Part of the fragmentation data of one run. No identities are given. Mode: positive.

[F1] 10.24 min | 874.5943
Product m/z	Int. [%]
263.237	4
264.240	3
313.274	2
314.279	2
573.487	4
574.491	7
574.689	2
575.503	59
576.508	100
577.514	84
578.524	12
579.528	7
599.505	22
600.507	64
601.512	64
602.522	4
603.530	5
838.744	2
839.744	4
856.753	18
857.752	39
872.005	2

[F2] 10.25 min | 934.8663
Product m/z	Int. [%]
203.179	8
262.252	9
264.268	9
269.226	10
287.236	9
313.270	4
327.289	15
575.503	62
577.516	8
589.525	5
601.517	9
612.610	19
613.519	100
623.503	6
625.517	27
630.620	51
647.505	16
649.518	27
899.746	4
905.779	5
916.849	65
917.759	19

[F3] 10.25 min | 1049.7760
Product m/z	Int. [%]
116.967	8
195.035	100
203.181	3
265.254	4
269.229	3
295.236	4
339.293	11
387.294	6
623.496	5
625.517	38
627.533	6
649.514	4
651.538	36
673.523	12
699.546	3
855.734	9
903.732	4
929.737	3
955.778	3
972.789	4
972.820	4
1049.768	78

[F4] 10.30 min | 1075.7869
Product m/z	Int. [%]
116.969	4
195.036	69
217.018	1
758.569	2
880.743	2
881.757	24
892.838	6
979.798	1
997.805	1
998.803	10
998.843	1
999.811	3
1003.773	4
1015.670	2
1015.745	1
1015.808	1
1015.879	1
1028.846	13
1033.589	1
1057.761	4
1058.887	5
1075.791	100

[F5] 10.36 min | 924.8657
Product m/z	Int. [%]
203.179	7
263.237	3
265.253	3
269.226	7
287.237	11
297.258	5
313.271	8
315.268	10
337.273	6
339.289	15
371.294	2
575.503	70
577.518	20
601.519	18
603.534	100
623.504	7
625.519	63
627.534	55
651.535	71
889.766	9
907.776	81
921.862	9

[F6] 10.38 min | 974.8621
Product m/z	Int. [%]
203.179	7
269.228	6
287.237	5
295.243	3
313.260	10
315.269	3
339.290	3
341.307	3
367.321	5
625.520	31
627.536	100
629.551	12
647.504	8
651.537	7
653.551	83
673.521	9
675.534	7
701.548	32
939.783	3
953.753	5
957.790	45
971.735	4

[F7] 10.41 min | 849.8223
Product m/z	Int. [%]
239.236	1
263.236	2
313.274	1
547.472	2
548.476	2
549.487	6
550.490	10
551.502	25
552.507	45
574.685	1
575.503	49
576.507	100
577.518	4
578.522	7
603.530	2
604.537	6
832.748	2

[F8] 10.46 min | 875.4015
Product m/z	Int. [%]
239.237	2
263.235	3
265.253	2
313.273	2
339.289	2
551.503	2
573.483	3
573.701	1
574.491	2
575.503	95
575.675	2
576.508	18
577.519	96
578.523	15
579.522	2
601.519	100
602.522	18
603.535	8
839.767	1
857.757	12
857.798	2
858.766	3

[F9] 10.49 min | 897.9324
Product m/z	Int. [%]
263.237	3
337.271	2
575.502	5
576.510	13
597.488	4
598.495	9
599.505	51
600.508	100
601.522	4
602.525	6
615.493	3
624.504	4
862.742	3
879.756	3
880.748	67
894.890	3

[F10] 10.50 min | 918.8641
Product m/z	Int. [%]
264.269	12
550.200	2
575.384	2
588.512	2
601.518	2
603.531	2
605.548	2
607.563	1
614.625	17
619.572	3
623.501	3
625.522	3
627.539	2
800.637	3
828.670	4
858.712	6
900.745	4
900.881	2
905.758	51
915.849	2
915.934	2
918.862	100

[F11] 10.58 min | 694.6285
Product m/z	Int. [%]
177.153	1
244.211	2
248.256	1
253.247	4
258.233	1
369.347	5
370.354	7
370.373	4
371.360	18
372.362	13
373.366	5
407.258	2
579.535	100
694.633	9

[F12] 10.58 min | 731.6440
Product m/z	Int. [%]
59.061	11
59.065	3
59.069	2
184.068	8
629.537	29
731.641	100

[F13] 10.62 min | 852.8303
Product m/z	Int. [%]
239.236	2
550.492	2
551.502	34
552.506	22
553.510	22
577.519	16
577.687	1
578.522	48
579.531	100
580.535	2
581.539	1
606.552	1
607.560	2

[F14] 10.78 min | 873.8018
Product m/z	Int. [%]
263.237	2
337.274	2
551.542	2
552.543	3
573.491	11
573.687	2
574.491	18
574.682	2
575.505	51
576.508	100
577.525	2
578.523	5
599.503	25
600.506	64
601.524	9
602.523	22
856.749	36
870.984	2

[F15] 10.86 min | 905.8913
Product m/z	Int. [%]
263.238	2
265.252	1
575.503	7
576.508	10
577.520	3
578.521	5
580.539	1
601.516	3
603.535	54
604.539	100
605.549	39
606.553	67
607.566	21
608.569	40
623.502	5
625.517	3
631.565	6
632.569	18
888.806	4
902.865	2
902.905	2
902.945	2

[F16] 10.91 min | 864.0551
Product m/z	Int. [%]
536.510	1
561.523	17
562.528	31
563.538	44
564.542	100
565.554	36
566.558	62
575.504	4
576.507	7
577.518	4
578.523	9
581.510	2
589.556	11
590.551	24
591.569	1
603.536	10
604.539	25
606.550	2
846.798	21
851.698	1
861.050	1
861.106	1

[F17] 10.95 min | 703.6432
Product m/z	Int. [%]
184.074	10
291.239	2
305.242	14
305.273	1
509.297	31
685.601	2
703.636	100

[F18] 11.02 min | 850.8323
Product m/z	Int. [%]
239.234	1
549.490	6
550.491	3
551.503	48
552.506	4
553.512	4
575.505	3
576.507	10
577.518	100
578.526	2
579.528	4
604.533	1
605.546	4
833.764	2
848.081	1

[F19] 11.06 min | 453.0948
Product m/z	Int. [%]
217.018	29
217.039	1
259.065	100
284.946	1
332.909	1
453.096	31

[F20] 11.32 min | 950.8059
Product m/z	Int. [%]
551.505	13
565.520	5
576.500	5
577.516	24
578.525	6
601.517	7
603.534	8
606.547	5
623.583	6
648.600	5
649.609	12
650.617	11
651.532	7
651.620	13
653.552	10
675.624	6
676.630	10
677.633	17
691.655	4
915.774	5
933.773	7
950.816	100

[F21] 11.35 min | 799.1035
Product m/z	Int. [%]
217.016	62
393.036	3
411.046	100
587.061	6
605.074	32
799.104	14

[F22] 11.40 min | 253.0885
Product m/z	Int. [%]
59.064	44
88.937	3
114.952	3
116.968	81
134.978	6
152.988	3
195.036	100
253.088	9

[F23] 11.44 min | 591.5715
Product m/z	Int. [%]
71.086	7
83.091	1
91.055	1
97.105	2
591.567	100

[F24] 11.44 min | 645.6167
Product m/z	Int. [%]
57.081	1
195.037	2
450.980	6
645.617	100

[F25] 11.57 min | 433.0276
Product m/z	Int. [%]
116.968	3
117.972	1
195.035	8
196.039	3
197.039	1
217.019	11
237.082	6
238.086	5
239.000	100
239.087	9
345.052	1
433.029	30

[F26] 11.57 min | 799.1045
Product m/z	Int. [%]
217.018	56
393.036	3
411.047	100
587.056	6
605.076	33
781.088	2
799.104	15

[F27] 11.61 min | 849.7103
Product m/z	Int. [%]
239.236	1
263.237	2
313.273	1
547.472	2
548.474	2
549.486	16
550.491	27
551.503	19
552.507	36
575.502	46
576.507	100
577.517	9
578.522	16
603.533	4
604.538	10
832.750	3
847.056	1

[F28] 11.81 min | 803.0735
Product m/z	Int. [%]
217.018	2
350.988	1
377.059	3
377.070	2
393.036	100
609.047	37
803.073	44

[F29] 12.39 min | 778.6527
Product m/z	Int. [%]
193.015	5
207.003	4
209.014	4
221.049	28
237.043	4
461.295	12
473.333	39
489.328	3
491.340	4
491.370	2
713.561	4
725.610	13
731.568	2
731.593	1
743.623	100
760.652	6
761.632	18
778.658	71

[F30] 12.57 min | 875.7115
Product m/z	Int. [%]
263.237	3
575.504	49
576.505	100
577.519	41
578.522	74
601.519	42
602.521	97
603.533	5
604.540	9
840.750	2
857.721	2
858.762	17
873.008	5
875.711	61

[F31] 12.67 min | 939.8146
Product m/z	Int. [%]
59.064	4
851.659	1
854.729	10
857.766	2
879.742	4
881.756	10
921.790	1
939.816	100

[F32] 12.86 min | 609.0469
Product m/z	Int. [%]
217.016	16
306.930	2
350.987	3
362.951	2
393.036	100
415.037	2
415.206	3
415.223	1
422.902	2
444.923	2
463.960	1
482.977	1
505.024	1
520.994	1
523.883	2
526.950	2
548.945	4
548.993	2
609.046	24

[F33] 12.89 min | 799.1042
Product m/z	Int. [%]
217.017	50
393.035	3
411.046	100
587.054	30
605.072	41
781.084	15
799.104	15

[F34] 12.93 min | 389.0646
Product m/z	Int. [%]
116.968	31
134.978	5
152.989	3
195.036	100
329.008	2
371.055	16
389.066	6

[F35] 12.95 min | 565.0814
Product m/z	Int. [%]
116.968	3
195.036	26
268.950	3
295.002	1
310.997	6
329.008	15
353.044	3
371.055	100
565.083	8

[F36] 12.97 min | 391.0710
Product m/z	Int. [%]
114.953	1
116.968	64
117.972	16
118.975	2
134.978	7
135.982	2
136.981	2
152.990	3
153.993	2
154.993	1
195.036	100
196.039	69
197.040	89
232.979	2
310.992	1
330.948	3
331.018	2
331.041	2
356.939	1
371.053	4
373.060	42
391.071	13

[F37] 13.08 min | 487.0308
Product m/z	Int. [%]
146.873	4
148.889	3
232.983	20
324.907	20
427.012	100
445.024	7
487.032	22

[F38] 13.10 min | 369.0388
Product m/z	Int. [%]
108.925	4
116.968	15
128.966	9
130.949	3
132.964	6
134.978	4
152.986	5
157.002	15
192.870	6
193.020	27
195.035	46
196.046	4
206.874	7
284.944	11
308.881	5
308.997	4
326.994	39
327.075	4
328.079	5
350.944	6
351.027	12
369.037	100

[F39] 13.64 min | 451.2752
Product m/z	Int. [%]
59.066	55
59.076	14
116.969	19
116.980	10
143.116	11
195.034	96
214.952	31
232.982	14
237.085	25
256.999	36
257.168	10
257.192	14
276.988	10
304.865	31
304.884	5
309.199	21
374.982	12
390.969	100
391.111	18
408.984	18
432.818	25
433.025	19

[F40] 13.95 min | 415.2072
Product m/z	Int. [%]
98.974	1
116.969	1
155.066	1
195.030	4
256.963	22
270.908	2
272.906	2
294.909	3
303.085	5
312.915	2
332.926	2
354.945	1
355.109	3
415.208	100

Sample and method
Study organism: Homo sapiens/Rattus norvegicus
Study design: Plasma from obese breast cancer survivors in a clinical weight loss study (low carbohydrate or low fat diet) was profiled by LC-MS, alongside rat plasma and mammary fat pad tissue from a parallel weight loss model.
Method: QTOF positive mode
Data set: Metabolomics Workbench ST000661 - GNPS - CHOICE clinical weight loss study
Tags: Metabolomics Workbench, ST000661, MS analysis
